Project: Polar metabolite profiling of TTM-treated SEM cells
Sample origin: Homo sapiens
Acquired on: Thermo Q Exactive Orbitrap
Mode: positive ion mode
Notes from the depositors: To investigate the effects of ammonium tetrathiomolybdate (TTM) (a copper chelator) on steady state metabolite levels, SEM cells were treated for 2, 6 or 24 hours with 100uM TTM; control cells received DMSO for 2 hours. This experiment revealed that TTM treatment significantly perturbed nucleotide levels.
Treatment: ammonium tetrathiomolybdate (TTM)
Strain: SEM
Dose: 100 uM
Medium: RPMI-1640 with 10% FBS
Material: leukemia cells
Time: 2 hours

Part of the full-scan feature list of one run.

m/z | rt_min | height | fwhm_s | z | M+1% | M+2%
401.071 | 11.12 | 1.9e5 | 24 | - | - | -
336.130 | 11.12 | 1.8e5 | 20 | - | - | -
387.054 | 11.12 | 1.8e5 | 17 | - | - | -
446.094 | 11.12 | 1.7e5 | 64 | - | - | -
359.071 | 11.12 | 1.4e5 | 14 | - | - | -
389.072 | 11.12 | 1.4e5 | 43 | - | - | -
382.079 | 11.12 | 1.3e5 | 40 | - | - | -
310.057 | 11.12 | 1.2e5 | 8 | - | - | -
474.125 | 11.12 | 1.0e5 | 8 | - | - | -
333.044 | 11.14 | 3.7e5 | 21 | - | - | -
249.072 | 11.14 | 3.6e5 | 15 | - | - | -
321.093 | 11.14 | 2.6e5 | 37 | - | - | -
442.121 | 11.14 | 2.4e5 | 35 | - | - | -
448.110 | 11.14 | 2.2e5 | 66 | - | - | -
319.114 | 11.14 | 2.1e5 | 21 | - | - | -
419.082 | 11.14 | 2.0e5 | 27 | - | - | -
341.219 | 11.14 | 1.2e5 | 12 | - | - | -
352.088 | 11.16 | 5.2e5 | 74 | - | - | -
478.121 | 11.16 | 1.9e5 | 73 | - | - | -
243.134 | 11.16 | 1.7e5 | 59 | - | - | -
370.078 | 11.16 | 1.6e5 | 60 | - | - | -
170.082 | 11.16 | 1.6e5 | 23 | - | - | -
447.077 | 11.16 | 1.6e5 | 20 | - | - | -
329.099 | 11.16 | 1.5e5 | 86 | - | - | -
498.147 | 11.16 | 1.3e5 | 8 | - | - | -
359.060 | 11.16 | 1.2e5 | 57 | - | - | -
140.035 | 11.16 | 1.1e5 | 72 | - | - | -
243.050 | 11.18 | 3.6e5 | 15 | - | - | -
375.115 | 11.18 | 3.3e5 | 12 | - | - | -
332.062 | 11.18 | 2.6e5 | 49 | - | - | -
271.045 | 11.18 | 1.8e5 | 19 | - | - | -
261.061 | 11.18 | 1.7e5 | 19 | - | - | -
347.060 | 11.18 | 1.4e5 | 51 | - | - | -
405.114 | 11.18 | 1.2e5 | 42 | - | - | -
400.109 | 11.18 | 1.1e5 | 51 | - | - | -
128.144 | 11.18 | 1.0e5 | 337 | - | - | -
482.152 | 11.18 | 1.0e5 | 10 | - | - | -
146.166 | 11.18 | 9.9e4 | 7 | - | - | -
381.044 | 11.20 | 4.3e5 | 14 | - | - | -
327.081 | 11.22 | 4.7e5 | 12 | - | - | -
